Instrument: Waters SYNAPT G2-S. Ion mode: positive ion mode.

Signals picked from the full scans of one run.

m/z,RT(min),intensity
135.993,5.70,4.8e2
108.962,5.70,2.0e2
131.967,5.70,1.8e2
714.693,5.76,2.0e3
331.208,5.76,9.0e2
777.399,5.76,6.1e2
289.140,5.76,6.0e2
720.028,5.76,4.9e2
648.164,5.76,4.5e2
282.222,5.76,4.1e2
137.964,5.76,3.6e2
213.891,5.76,2.5e2
267.120,5.84,7.9e2
197.916,5.84,6.4e2
449.268,5.84,6.3e2
242.892,5.84,4.6e2
196.907,5.84,3.4e2
236.168,5.84,3.3e2
168.923,5.84,2.6e2
715.195,5.90,3.0e3
715.528,5.90,1.5e3
714.864,5.90,1.1e3
647.833,5.90,8.9e2
209.943,5.90,6.2e2
493.297,5.98,9.2e2
215.125,5.98,6.4e2
748.245,6.11,2.9e3
821.855,6.17,1.3e3
780.550,6.23,3.6e3
813.573,6.23,3.5e3
846.929,6.23,3.0e3
814.695,6.23,2.3e3
849.519,6.23,2.2e3
811.683,6.23,2.0e3
823.737,6.23,1.9e3
810.578,6.23,1.8e3
811.464,6.23,1.7e3
816.656,6.23,1.6e3
849.329,6.37,2.2e3
703.572,6.46,3.2e3
756.551,6.46,1.7e3
829.551,6.46,1.7e3
762.582,6.46,1.2e3
847.726,6.46,8.9e2
809.576,6.51,2.7e3
315.177,6.51,1.3e3
245.894,6.51,1.2e3
538.278,6.60,3.3e3
639.389,6.60,3.2e3
462.266,6.60,3.0e3
478.327,6.60,2.5e3
233.079,6.60,1.1e3
144.102,6.60,8.1e2
142.966,6.60,7.9e2
683.416,6.66,3.0e3
784.563,6.66,1.8e3
397.228,6.71,2.4e3
412.775,6.71,6.9e2
835.602,6.71,5.5e2
463.268,6.80,2.3e3
828.541,6.80,1.9e3
813.713,6.80,1.5e3
184.886,6.80,1.0e3
741.458,6.86,2.4e3
290.858,6.86,9.2e2
849.822,6.86,7.3e2
492.286,6.94,3.0e3
514.301,6.94,1.8e3
785.482,6.94,1.6e3
748.248,6.94,1.1e3
846.801,6.94,1.1e3
249.146,7.00,1.9e3
171.149,7.00,1.3e3
399.768,7.00,9.1e2
141.959,7.00,8.4e2
799.498,7.08,3.2e3
587.349,7.14,2.6e3
609.361,7.14,1.6e3
631.371,7.14,1.4e3
560.260,7.14,1.2e3
140.994,7.14,8.0e2
219.174,7.20,3.1e3
173.078,7.20,8.7e2
261.146,7.20,7.3e2
463.275,7.28,3.1e3
638.882,7.28,2.1e3
117.959,7.28,1.5e3
359.203,7.28,9.3e2
321.209,7.28,8.7e2
277.140,7.34,1.7e3
103.956,7.34,9.1e2
264.268,7.34,6.6e2
776.550,7.34,6.4e2
689.414,7.42,3.0e3
467.274,7.42,2.5e3
480.276,7.42,2.3e3
667.902,7.42,1.8e3
426.318,7.42,8.8e2
115.964,7.48,2.9e3
538.278,7.48,2.3e3
502.321,7.48,2.0e3
587.338,7.48,1.8e3
734.565,7.48,1.3e3
568.863,7.48,1.2e3
417.245,7.48,1.1e3
194.118,7.48,1.1e3
215.888,7.48,6.9e2
718.436,7.56,3.5e3
501.296,7.56,3.4e3
498.286,7.56,2.3e3
530.978,7.56,1.9e3
487.289,7.56,1.6e3
215.125,7.56,1.1e3
726.429,7.56,9.9e2
100.510,7.56,6.8e2
302.268,7.62,2.5e3
804.542,7.62,1.8e3
811.599,7.62,1.7e3
785.649,7.62,1.1e3
275.163,7.62,1.0e3
812.667,7.62,9.7e2
124.087,7.62,8.7e2
126.960,7.62,7.3e2
534.318,7.68,2.1e3
506.358,7.68,1.3e3
579.850,7.76,3.3e3
100.957,7.76,3.3e3
229.142,7.76,2.9e3
762.589,7.76,2.7e3
461.269,7.76,1.4e3
483.282,7.76,1.3e3
521.301,7.82,2.4e3
740.446,7.82,2.3e3
516.302,7.82,2.0e3
560.325,7.82,2.0e3
616.174,7.82,1.3e3
133.064,7.82,1.2e3
575.367,7.90,3.2e3
565.003,7.90,2.9e3
696.924,7.90,2.8e3
619.393,7.90,2.7e3
649.920,7.90,2.7e3
828.543,7.90,2.5e3
217.104,7.90,1.4e3
597.378,7.96,3.0e3
758.565,7.96,2.8e3
559.993,8.04,3.0e3
692.441,8.04,2.9e3
628.377,8.04,2.5e3
701.453,8.04,2.2e3
705.459,8.25,3.1e3
713.427,8.31,2.9e3
848.735,9.97,3.3e3
826.508,10.06,3.5e3
784.096,10.06,3.3e3
833.551,10.12,3.2e3
838.309,10.18,3.5e3
743.669,10.18,3.0e3
835.790,10.18,2.9e3
821.133,10.32,3.4e3
765.694,10.40,3.4e3
794.508,10.40,3.4e3
769.989,10.46,3.3e3
762.893,10.54,3.4e3
747.978,10.54,3.2e3
819.120,10.60,3.6e3
667.428,10.60,3.5e3
825.324,10.60,3.4e3
779.482,10.60,3.3e3
721.458,10.60,3.3e3
744.308,10.60,3.2e3
707.266,10.60,3.0e3
741.455,10.66,3.6e3
812.331,10.66,3.5e3
785.100,10.66,3.3e3
783.311,10.66,3.2e3
801.715,10.66,3.0e3
814.932,10.66,2.9e3
750.068,10.75,3.3e3
764.508,10.75,3.2e3
737.074,10.75,3.2e3
729.292,10.75,3.1e3
766.293,10.81,3.2e3
829.515,10.95,3.3e3
777.997,11.03,3.6e3
793.534,11.03,3.6e3
778.100,11.03,3.5e3
778.897,11.03,3.4e3
771.489,11.03,3.4e3
776.514,11.03,3.3e3
785.713,11.03,3.3e3
794.721,11.03,3.2e3
763.477,11.03,3.2e3
809.331,11.03,3.1e3
788.915,11.03,3.0e3
794.287,11.03,2.8e3
806.129,11.03,2.7e3
828.324,11.03,2.6e3
665.431,11.03,2.5e3
705.054,11.03,2.3e3
807.528,11.09,3.6e3
760.497,11.09,3.4e3
808.118,11.09,3.4e3
701.453,11.09,3.2e3
769.093,11.09,3.2e3
773.088,11.09,2.7e3
702.051,11.09,2.7e3
697.626,11.09,2.2e3
781.299,11.15,3.5e3
731.272,11.15,3.4e3
841.540,11.15,3.2e3
800.516,11.15,3.2e3
700.862,11.15,3.1e3
718.282,11.15,3.1e3
829.549,11.15,3.0e3
735.258,11.15,2.8e3
765.995,11.15,2.8e3
785.524,11.15,2.7e3
837.936,11.15,2.5e3
776.915,11.15,2.5e3
673.426,11.15,2.5e3
760.289,11.23,3.2e3
759.497,11.23,3.1e3
779.514,11.23,2.9e3
754.994,11.23,2.9e3
700.452,11.23,2.9e3
759.302,11.23,2.7e3
772.297,11.23,2.7e3
752.307,11.23,2.6e3
767.674,11.23,2.6e3
755.987,11.23,2.5e3
735.065,11.23,2.5e3
717.291,11.23,2.3e3
797.320,11.29,3.5e3
750.695,11.29,3.4e3
766.992,11.29,3.4e3
793.694,11.29,3.3e3
780.707,11.29,3.2e3
803.528,11.29,3.2e3
713.656,11.29,2.9e3
802.029,11.29,2.7e3
707.451,11.37,3.4e3
822.126,11.37,3.1e3
785.487,11.37,3.1e3
764.675,11.37,3.0e3
743.671,11.37,3.0e3
801.125,11.37,2.9e3
775.487,11.37,2.8e3
763.293,11.37,2.8e3
771.897,11.37,2.8e3
833.525,11.37,2.8e3
774.321,11.37,2.6e3
717.646,11.37,2.4e3
688.431,11.37,2.4e3
808.931,11.37,1.7e3
746.075,11.43,3.1e3
763.683,11.43,3.0e3
818.026,11.43,2.6e3
758.472,11.43,2.4e3
756.482,11.43,2.3e3
704.859,11.43,2.1e3
774.895,11.43,2.0e3
800.326,11.43,2.0e3
832.531,11.51,3.2e3
779.910,11.51,3.2e3
763.096,11.51,3.1e3
767.278,11.51,2.9e3
815.520,11.51,2.8e3
782.513,11.51,2.7e3
775.097,11.51,2.6e3
764.498,11.51,2.6e3
758.316,11.51,2.4e3
847.351,11.51,2.3e3
725.269,11.51,2.1e3
787.894,11.51,2.0e3
727.465,11.57,3.5e3
738.496,11.57,3.0e3
833.590,11.63,3.3e3
772.582,11.63,3.3e3
836.611,11.63,2.6e3
813.508,11.71,1.6e3
804.552,11.77,2.1e3
710.452,11.85,2.2e3
802.502,11.85,2.2e3
728.464,11.85,1.9e3
803.331,11.85,1.7e3
768.991,11.85,1.7e3
801.512,11.85,1.7e3
811.932,11.85,1.6e3
170.096,11.91,3.3e3
773.501,11.91,2.8e3
805.523,11.91,2.5e3
746.477,11.91,2.2e3
748.877,11.91,2.2e3
777.897,11.91,1.9e3
689.452,11.91,1.4e3
751.495,11.91,1.3e3
786.509,11.99,3.3e3
756.494,11.99,3.3e3
831.551,11.99,3.0e3
694.434,11.99,3.0e3
836.534,11.99,2.8e3
748.482,11.99,2.6e3
706.461,11.99,2.5e3
807.509,11.99,2.3e3
743.491,11.99,2.3e3
783.498,11.99,2.3e3
793.537,11.99,2.0e3
754.488,11.99,2.0e3
805.540,11.99,2.0e3
727.875,11.99,2.0e3
778.104,11.99,2.0e3
792.495,11.99,2.0e3
789.003,11.99,1.9e3
672.433,11.99,1.9e3
682.424,11.99,1.9e3
678.442,11.99,1.9e3
791.496,11.99,1.8e3
702.287,11.99,1.7e3
765.898,11.99,1.7e3
844.535,11.99,1.6e3
665.415,11.99,1.6e3
740.272,11.99,1.6e3
739.879,11.99,1.5e3
765.510,11.99,1.5e3
796.303,11.99,1.3e3
171.149,11.99,1.2e3
736.481,12.05,3.6e3
799.503,12.05,3.2e3
737.478,12.05,2.7e3
793.506,12.05,2.4e3
743.468,12.05,2.4e3
711.448,12.05,2.3e3
752.473,12.05,2.2e3
806.722,12.05,2.1e3
715.451,12.05,2.1e3
790.499,12.05,2.1e3
719.267,12.05,2.0e3
785.496,12.05,1.7e3
694.268,12.05,1.5e3
845.556,12.05,1.4e3
794.324,12.05,1.4e3
764.096,12.05,1.3e3
702.451,12.11,2.6e3
741.476,12.11,2.4e3
715.468,12.11,2.2e3
724.459,12.11,2.1e3
760.683,12.11,1.9e3
846.542,12.11,1.8e3
279.093,12.11,1.3e3
732.965,12.11,1.2e3
742.491,12.11,1.2e3
720.625,12.19,2.6e3
790.516,12.19,2.0e3
723.450,12.19,1.9e3
751.682,12.19,1.7e3
785.521,12.19,1.7e3
718.453,12.19,1.6e3
781.335,12.19,1.4e3
747.297,12.19,1.3e3
767.706,12.19,1.1e3
694.608,12.25,2.8e3
786.500,12.25,2.6e3
713.452,12.25,2.5e3
773.516,12.25,2.2e3
693.442,12.25,2.2e3
835.541,12.25,1.8e3
713.522,12.25,1.7e3
738.685,12.25,1.3e3
687.509,12.33,2.0e3
816.519,12.33,1.9e3
739.484,12.33,1.9e3
705.450,12.33,1.6e3
794.558,12.33,1.4e3
780.110,12.33,9.6e2
723.645,12.39,2.7e3
750.891,12.39,1.1e3
695.615,12.47,2.1e3
756.479,12.47,1.7e3
724.467,12.47,1.4e3
125.083,12.47,1.2e3
750.467,12.47,1.1e3
803.518,12.53,1.2e3
772.518,12.53,1.1e3
800.909,12.53,1.0e3
801.535,12.59,2.3e3
764.497,12.59,1.8e3
726.466,12.59,1.8e3
843.527,12.59,1.5e3
812.537,12.59,1.5e3
805.539,12.67,2.3e3
796.072,12.67,1.6e3
749.505,12.73,1.4e3
769.471,12.81,2.9e3
829.050,12.81,2.5e3
831.558,12.87,2.4e3
813.531,12.95,1.8e3
184.073,12.95,1.2e3
817.535,12.95,9.4e2
782.494,13.01,1.5e3
